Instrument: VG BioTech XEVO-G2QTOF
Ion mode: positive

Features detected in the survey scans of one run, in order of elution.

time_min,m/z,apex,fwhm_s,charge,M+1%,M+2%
5.08,551.236,7.2e2,1,-,-,-
5.08,739.348,2.7e2,1,1,56,-
5.08,186.955,3.6e2,1,-,-,-
5.09,567.226,4.0e2,3,-,-,-
5.10,533.207,3.6e2,1,-,-,-
5.10,533.228,5.8e2,1,-,-,-
5.10,128.951,3.9e2,5,-,-,-
5.12,153.125,3.4e2,1,-,-,-
5.12,607.145,2.8e2,1,-,-,-
5.13,237.124,3.4e2,1,-,-,-
5.13,110.018,3.9e2,1,-,-,-
5.14,128.952,3.8e2,1,-,-,-
5.14,169.973,4.1e2,1,-,-,-
5.14,130.965,3.7e2,4,-,-,-
5.15,254.148,3.2e2,1,-,-,-
5.15,169.083,3.1e2,1,-,-,-
5.16,110.019,5.2e2,6,-,-,-
5.17,551.231,3.0e2,1,-,-,-
5.18,591.153,3.1e2,2,-,-,-
5.18,572.270,3.3e2,1,-,-,-
5.19,365.141,5.4e2,1,-,-,-
5.19,572.262,5.4e2,2,-,-,-
5.19,112.017,6.0e2,8,-,-,-
5.19,158.003,3.1e2,3,-,-,-
5.19,130.966,4.4e2,4,-,-,-
5.20,590.272,7.2e2,1,-,-,-
5.23,611.299,3.4e2,2,-,-,-
5.23,425.207,2.8e2,1,-,-,-
5.23,286.637,3.6e2,1,-,-,-
5.23,420.187,3.1e2,1,-,-,-
5.23,130.964,3.4e2,1,-,-,-
5.23,1215.573,3.3e2,1,-,-,-
5.24,295.640,3.7e2,1,-,-,-
5.24,322.599,3.2e2,1,-,-,-
5.24,110.021,3.4e2,3,-,-,-
5.24,278.131,2.8e2,1,-,-,-
5.24,265.159,4.0e2,2,-,-,-
5.24,123.081,6.5e2,3,-,-,-
5.24,404.186,6.0e2,2,-,-,-
5.24,424.216,4.6e2,1,-,-,-
5.24,170.087,3.7e2,1,-,-,-
5.24,123.078,5.9e2,2,-,-,-
5.25,170.091,4.6e2,2,-,-,-
5.25,585.234,3.1e2,2,-,-,-
5.25,130.966,4.2e2,3,-,-,-
5.25,302.187,3.6e2,1,-,-,-
5.25,469.262,3.3e2,1,-,-,-
5.25,153.129,2.8e2,1,-,-,-
5.26,169.977,5.3e2,1,-,-,-
5.26,265.163,4.0e2,1,-,-,-
5.26,112.018,5.6e2,1,-,-,-
5.26,128.950,4.5e2,4,-,-,-
5.27,424.196,5.3e2,1,-,-,-
5.27,509.176,2.8e2,2,-,-,-
5.27,283.171,3.3e2,1,-,-,-
5.28,301.178,6.0e2,1,-,-,-
5.28,371.161,3.7e2,1,-,-,-
5.28,128.950,3.4e2,5,-,-,-
5.28,585.235,2.9e2,1,-,-,-
5.28,379.667,4.0e2,1,-,-,-
5.28,776.331,6.5e2,2,-,-,-
5.28,423.187,2.8e2,1,-,-,-
5.29,423.203,3.8e2,1,-,-,-
5.29,225.147,2.9e2,1,-,-,-
5.29,590.256,6.3e2,1,-,-,-
5.29,776.356,4.3e2,1,-,-,-
5.30,154.989,3.1e2,1,-,-,-
5.30,610.273,3.2e2,1,-,-,-
5.30,608.246,7.0e2,1,-,-,-
5.30,123.079,2.8e2,1,-,-,-
5.31,423.201,2.7e2,1,-,-,-
5.31,112.021,3.7e2,1,-,-,-
5.32,112.017,5.0e2,0,-,-,-
5.32,796.370,3.7e2,0,-,-,-
5.32,186.956,3.3e2,8,-,-,-
5.32,567.240,4.5e2,1,-,-,-
5.32,568.233,3.9e2,1,-,-,-
5.32,583.231,4.5e2,1,-,-,-
5.32,381.138,3.7e2,1,-,-,-
5.33,283.169,6.5e2,3,-,-,-
5.34,568.234,3.5e2,1,1,54,-
5.35,397.128,3.4e2,0,-,-,-
5.35,451.247,4.5e2,2,-,-,-
5.35,720.315,3.4e2,1,-,-,-
5.36,155.107,4.0e2,3,-,-,-
5.36,608.282,3.9e2,1,-,-,-
5.36,110.020,4.9e2,1,-,-,-
5.36,569.232,2.9e2,1,-,-,-
5.36,639.189,2.9e2,3,-,-,-
5.36,342.150,4.7e2,1,2,48,-
5.36,552.244,3.4e2,2,-,-,-
5.36,720.327,4.0e2,1,-,-,-
5.36,547.201,7.1e2,2,-,-,-
5.37,565.208,6.9e2,3,1,40,-
5.37,720.338,2.8e2,0,-,-,-
5.37,794.358,2.8e2,1,-,-,-
5.37,397.131,3.9e2,2,-,-,-
5.37,585.236,4.9e2,3,-,-,-
5.37,342.157,4.3e2,0,-,-,-
5.39,585.221,2.9e2,1,1,30,-
5.40,619.274,2.8e2,2,-,-,-
5.40,565.211,4.6e2,0,-,-,-
5.40,423.278,3.0e2,1,-,-,-
5.40,463.193,4.6e2,1,-,-,-
5.40,784.401,4.6e2,0,1,31,-
5.40,471.281,3.3e2,1,-,-,-
5.40,442.273,5.0e2,1,-,-,-
5.40,719.303,3.3e2,1,-,-,-
5.40,590.274,2.8e2,2,-,-,-
5.40,186.956,3.3e2,2,-,-,-
5.40,463.201,3.0e2,1,-,-,-
5.41,423.294,6.8e2,1,-,-,-
5.41,585.236,3.0e2,2,-,-,-
5.41,590.278,3.5e2,1,-,-,-
5.41,128.949,3.4e2,2,-,-,-
5.41,123.085,3.3e2,1,-,-,-
5.41,190.955,2.9e2,1,-,-,-
5.42,805.341,5.5e2,2,1,38,-
5.42,422.201,2.9e2,1,-,-,-
5.42,584.224,3.2e2,1,-,-,-
5.42,619.271,3.3e2,1,-,-,-
5.42,170.093,2.8e2,1,-,-,-
5.43,768.380,6.6e2,2,-,-,-
5.43,255.210,2.7e2,2,-,-,-
5.43,112.018,6.1e2,2,-,-,-
5.44,583.221,5.5e2,1,-,-,-
5.44,169.976,4.2e2,3,-,-,-
5.44,785.398,3.0e2,2,-,-,-
5.44,805.355,3.6e2,1,-,-,-
5.44,424.295,3.6e2,1,-,-,-
5.45,737.322,3.8e2,3,-,-,-
5.45,487.195,6.8e2,1,-,-,-
5.45,130.968,3.4e2,1,-,-,-
5.45,707.349,3.4e2,1,-,-,-
5.46,137.132,4.7e2,2,-,-,-
5.46,442.292,3.3e2,1,-,-,-
5.46,494.296,3.3e2,1,-,-,-
5.46,366.025,2.9e2,2,-,-,-
5.46,784.425,3.9e2,1,-,-,-
5.46,186.954,4.5e2,1,-,-,-
5.47,423.294,5.2e2,0,-,-,-
5.47,128.951,3.0e2,1,-,-,-
5.47,593.297,4.0e2,1,-,-,-
5.47,155.107,3.8e2,7,-,-,-
5.47,551.238,2.9e2,1,-,-,-
5.47,112.018,5.6e2,1,-,-,-
5.47,110.019,4.3e2,2,-,-,-
5.47,592.309,4.1e2,1,-,-,-
5.47,295.100,2.9e2,1,-,-,-
5.48,423.282,2.9e2,1,-,-,-
5.48,406.201,5.5e2,1,-,-,-
5.48,453.262,4.4e2,1,-,-,-
5.48,409.156,2.9e2,1,-,-,-
5.48,112.015,4.1e2,1,-,-,-
5.48,169.978,3.1e2,1,-,-,-
5.48,574.275,4.6e2,2,-,-,-
5.48,467.257,4.2e2,1,-,-,-
5.49,408.258,6.0e2,2,1,23,-
5.49,283.206,3.9e2,1,-,-,-
5.49,593.301,4.4e2,1,-,-,-
5.49,365.140,6.8e2,2,-,-,-
5.49,453.267,4.2e2,3,-,-,-
5.49,169.976,4.0e2,4,-,-,-
5.50,406.206,6.0e2,2,-,-,-
5.50,409.165,5.7e2,2,-,-,-
5.50,435.251,5.9e2,3,-,-,-
5.50,453.262,5.2e2,1,-,-,-
5.50,565.211,4.1e2,1,-,-,-
5.50,143.070,6.3e2,3,-,-,-
5.50,466.271,3.2e2,1,-,-,-
5.51,534.220,3.8e2,2,-,-,-
5.52,408.271,3.7e2,2,-,-,-
5.52,560.310,2.8e2,1,-,-,-
5.52,565.205,3.9e2,1,-,-,-
5.52,592.300,3.8e2,2,-,-,-
5.52,130.966,3.6e2,3,-,-,-
5.53,186.957,2.8e2,3,-,-,-
5.53,435.259,3.2e2,1,-,-,-
5.53,551.221,4.0e2,2,-,-,-
5.53,551.211,3.5e2,1,-,-,-
5.54,639.165,2.8e2,1,-,-,-
5.54,1085.480,3.3e2,0,-,-,-
5.55,550.220,2.8e2,1,-,-,-
5.55,468.241,4.5e2,1,-,-,-
5.55,469.261,2.7e2,1,-,-,-
5.55,451.245,4.3e2,3,-,-,-
5.56,431.222,7.0e2,1,-,-,-
5.56,1104.471,3.7e2,1,-,-,-
5.56,1105.488,2.9e2,1,1,44,-
5.56,549.205,5.4e2,1,-,-,-
5.56,529.198,3.3e2,1,-,-,-
5.56,505.282,2.8e2,1,-,-,-
5.56,468.234,4.5e2,1,-,-,-
5.56,529.189,4.1e2,1,-,-,-
5.56,109.064,3.5e2,1,-,-,-
5.56,1166.444,5.3e2,1,-,-,-
5.56,586.211,4.0e2,1,-,-,-
5.56,505.269,7.1e2,2,-,-,-
5.57,1105.493,4.0e2,1,-,-,-
5.57,432.225,3.4e2,1,-,-,-
5.57,1068.460,3.2e2,1,-,-,-
5.57,1122.527,7.2e2,1,-,-,-
5.57,1165.448,6.4e2,1,-,-,-
5.57,549.211,4.6e2,1,-,-,-
5.57,1103.453,3.7e2,1,-,-,-
5.57,1086.470,7.0e2,3,1,68,-
5.57,1105.522,3.0e2,1,-,-,-
5.57,548.201,6.5e2,3,-,-,-
5.57,126.099,6.3e2,3,-,-,-
5.57,639.197,4.2e2,1,-,-,-
5.57,529.184,4.8e2,1,-,-,-
5.57,431.231,4.1e2,1,-,-,-
5.57,567.223,3.4e2,1,-,-,-
5.57,1185.484,3.4e2,1,-,-,-
5.58,487.269,4.5e2,0,-,-,-
5.58,1186.460,2.8e2,1,-,-,-
5.58,619.268,3.9e2,1,-,-,-
5.58,586.225,5.7e2,4,-,-,-
5.58,171.091,5.2e2,3,-,-,-
5.58,1067.464,4.0e2,1,-,-,-
5.58,1193.461,3.6e2,1,-,-,-
5.58,398.133,3.2e2,1,1,38,-
5.58,640.191,2.7e2,2,-,-,-
5.58,1201.955,3.5e2,3,1,58,-
5.58,95.086,3.2e2,2,-,-,-
5.58,639.170,3.2e2,1,-,-,-
5.58,628.272,3.2e2,1,-,-,-
5.59,618.266,6.4e2,2,-,-,-
5.59,487.259,4.8e2,1,-,-,-
5.59,281.155,4.0e2,1,-,-,-
5.59,413.216,3.7e2,1,-,-,-
5.59,1122.465,4.1e2,2,-,-,-
5.59,567.216,4.1e2,2,-,-,-
5.59,646.303,3.2e2,1,-,-,-
5.59,398.125,2.9e2,1,-,-,-
5.59,639.187,6.0e2,4,-,-,-
5.59,431.218,7.2e2,3,1,35,-
5.59,450.233,6.0e2,4,-,-,-
5.60,505.271,6.3e2,1,-,-,-
5.60,124.083,4.7e2,3,-,-,-
5.60,107.085,5.3e2,4,-,-,-
5.60,151.075,5.0e2,4,-,-,-
5.60,1104.486,4.2e2,1,1,68,-
5.60,171.099,3.4e2,1,-,-,-
5.61,1166.461,2.8e2,1,1,65,-
5.61,505.263,3.9e2,1,-,-,-
5.61,171.088,3.7e2,3,-,-,-
5.61,1123.515,3.5e2,1,-,-,-
5.61,450.221,2.8e2,1,-,-,-
5.61,619.253,2.7e2,1,-,-,-
5.61,505.273,4.8e2,1,-,-,-
5.61,1183.424,3.0e2,1,-,-,-
5.61,1103.465,2.9e2,1,-,-,-
5.61,1165.410,3.8e2,1,-,-,-
5.61,450.242,3.6e2,2,-,-,-
5.62,639.184,4.2e2,2,-,-,-
5.62,110.020,3.5e2,1,-,-,-
5.62,595.238,3.6e2,1,-,-,-
5.63,1204.468,6.9e2,1,-,-,-
5.63,639.193,5.0e2,1,-,-,-
5.64,169.977,3.2e2,1,-,-,-
5.64,188.200,2.8e2,1,-,-,-
5.64,595.234,5.8e2,1,-,-,-
5.64,467.248,3.6e2,1,-,-,-
5.64,130.966,3.5e2,2,-,-,-
5.64,139.109,3.7e2,2,-,-,-
5.64,170.088,6.1e2,1,-,-,-
5.65,112.016,5.5e2,1,-,-,-
5.65,585.225,4.2e2,1,-,-,-
5.65,441.296,2.8e2,1,-,-,-
5.65,595.236,5.8e2,2,-,-,-
5.66,483.316,3.8e2,2,-,-,-
5.66,405.276,4.7e2,2,-,-,-
5.66,483.308,3.4e2,1,-,-,-
5.66,423.289,4.9e2,2,-,-,-
5.66,721.340,7.2e2,2,-,-,-
5.66,188.203,4.2e2,1,-,-,-
5.67,184.983,3.1e2,1,-,-,-
5.67,594.312,5.9e2,2,-,-,-
5.68,423.293,4.3e2,1,1,39,-
5.68,169.977,4.5e2,2,-,-,-
5.68,139.111,3.4e2,1,-,-,-
5.69,594.306,3.8e2,1,-,-,-
5.69,609.165,3.1e2,2,-,-,-
5.69,541.221,2.8e2,1,1,31,-
5.70,423.297,2.8e2,1,-,-,-
5.70,548.325,6.0e2,2,-,-,-
5.70,153.125,3.3e2,1,-,-,-
5.70,139.988,2.8e2,1,-,-,-
5.71,186.957,3.1e2,3,-,-,-
5.71,169.974,2.9e2,1,-,-,-
5.71,520.291,7.1e2,3,-,-,-
5.71,541.217,3.6e2,3,1,32,-
5.71,535.235,3.0e2,1,-,-,-
5.71,169.980,3.2e2,2,-,-,-
5.71,609.175,2.8e2,1,-,-,-
5.71,1005.527,2.8e2,2,-,-,-
5.72,423.290,3.4e2,2,-,-,-
5.72,423.284,4.8e2,3,-,-,-
5.72,451.251,3.3e2,3,-,-,-
5.72,521.288,2.8e2,3,-,-,-
5.74,128.951,3.5e2,6,-,-,-
5.75,441.301,4.2e2,0,-,-,-
5.75,184.987,2.8e2,2,-,-,-
5.75,170.089,3.8e2,3,-,-,-
5.76,567.229,6.8e2,3,-,-,-
5.77,112.018,5.9e2,2,-,-,-
5.77,609.159,3.2e2,1,-,-,-
5.77,171.993,2.9e2,1,-,-,-
5.78,110.017,3.7e2,1,-,-,-
5.78,153.127,3.4e2,4,-,-,-
5.79,110.020,4.4e2,2,-,-,-
5.79,567.236,2.9e2,1,-,-,-
5.80,190.959,2.7e2,1,-,-,-
5.81,130.966,3.4e2,1,-,-,-
5.81,186.957,3.4e2,3,-,-,-
5.82,125.092,3.0e2,2,-,-,-
5.82,169.975,3.3e2,0,-,-,-
5.82,533.221,3.6e2,2,-,-,-
5.83,1071.516,2.9e2,0,-,-,-
5.83,171.101,6.1e2,2,-,-,-
5.84,623.182,4.6e2,2,-,-,-
5.84,171.090,3.1e2,1,-,-,-
5.84,1172.502,4.1e2,1,-,-,-
5.84,513.191,4.9e2,1,-,-,-
5.85,584.251,2.8e2,0,-,-,-
5.85,126.102,3.9e2,1,-,-,-
5.85,605.184,3.1e2,0,-,-,-
5.85,1037.493,4.2e2,1,-,-,-
5.85,319.188,3.9e2,1,-,-,-
5.85,1135.440,4.8e2,1,1,47,-
5.85,1170.960,3.6e2,1,-,-,-
5.85,624.191,2.9e2,2,-,-,-
5.85,1154.469,2.8e2,1,-,-,-
5.86,1116.454,4.0e2,1,-,-,-
5.86,171.094,5.9e2,2,-,-,-
5.86,416.232,3.9e2,4,-,-,-
5.86,938.499,3.0e2,1,-,-,-
5.86,1134.426,5.8e2,1,-,-,-
5.86,736.309,4.9e2,2,-,-,-
5.86,1037.459,3.4e2,1,-,-,-
5.86,1055.516,3.2e2,1,-,-,-
5.86,363.127,3.4e2,2,-,-,-
5.87,107.085,6.0e2,4,-,-,-
5.87,1074.498,4.2e2,1,-,-,-
5.87,1018.469,6.2e2,3,1,43,-
5.87,1169.964,5.9e2,3,1,38,-
5.87,1115.446,4.7e2,2,-,-,-
5.87,514.319,3.9e2,2,-,-,-
5.87,382.131,3.8e2,2,-,-,-
5.87,109.065,2.8e2,1,-,-,-
5.87,973.518,6.3e2,1,1,39,-
5.87,1092.524,5.4e2,3,1,26,-
5.87,1115.422,4.2e2,1,-,-,-
5.87,124.083,6.4e2,3,-,-,-
5.87,1017.447,5.3e2,2,-,-,-
5.87,1462.565,3.2e2,1,-,-,-
5.87,1056.497,3.0e2,1,-,-,-
5.87,956.522,3.0e2,1,-,-,-
5.87,284.174,2.8e2,1,-,-,-
5.87,1074.486,4.4e2,1,-,-,-
5.87,453.261,3.9e2,2,-,-,-
5.87,416.224,3.8e2,2,-,-,-
5.87,1097.414,3.7e2,1,-,-,-
5.87,919.495,2.9e2,2,1,68,-
5.87,1160.449,2.8e2,1,-,-,-
5.88,95.085,4.5e2,3,-,-,-
5.88,1413.127,2.8e2,1,-,-,-
5.88,1037.477,4.9e2,2,-,-,-
5.88,999.458,3.3e2,2,-,-,-
5.88,965.353,2.7e2,1,-,-,-
5.88,603.279,2.9e2,1,-,-,-
5.89,630.292,7.1e2,2,-,-,-
5.89,623.212,3.2e2,1,-,-,-
5.89,452.243,5.0e2,2,-,-,-
5.89,471.267,4.6e2,1,-,-,-
5.89,955.513,3.3e2,1,-,-,-
5.89,1160.955,3.2e2,2,-,-,-
5.89,973.531,5.9e2,2,-,-,-
5.89,1154.468,4.7e2,1,-,-,-
5.89,955.527,4.2e2,3,-,-,-
5.89,1169.987,3.5e2,3,-,-,-
5.89,736.320,3.1e2,1,-,-,-
5.89,612.279,4.5e2,1,-,-,-
5.89,603.270,3.8e2,2,-,-,-
5.89,1017.459,6.7e2,1,-,-,-
5.89,533.205,6.0e2,0,-,-,-
5.89,612.288,5.9e2,3,-,-,-
5.89,965.371,3.1e2,1,-,-,-
5.90,151.075,6.4e2,5,-,-,-
5.90,513.195,5.2e2,1,-,-,-
5.90,1173.496,3.8e2,1,-,-,-
5.90,735.286,3.4e2,1,-,-,-
5.90,1092.502,4.1e2,2,-,-,-
5.90,514.313,3.0e2,2,-,-,-
5.90,991.542,3.0e2,3,-,-,-
5.90,1115.418,2.9e2,1,-,-,-
5.90,624.205,2.8e2,1,-,-,-
5.90,1017.469,5.3e2,2,-,-,-
5.90,735.318,5.2e2,2,-,-,-
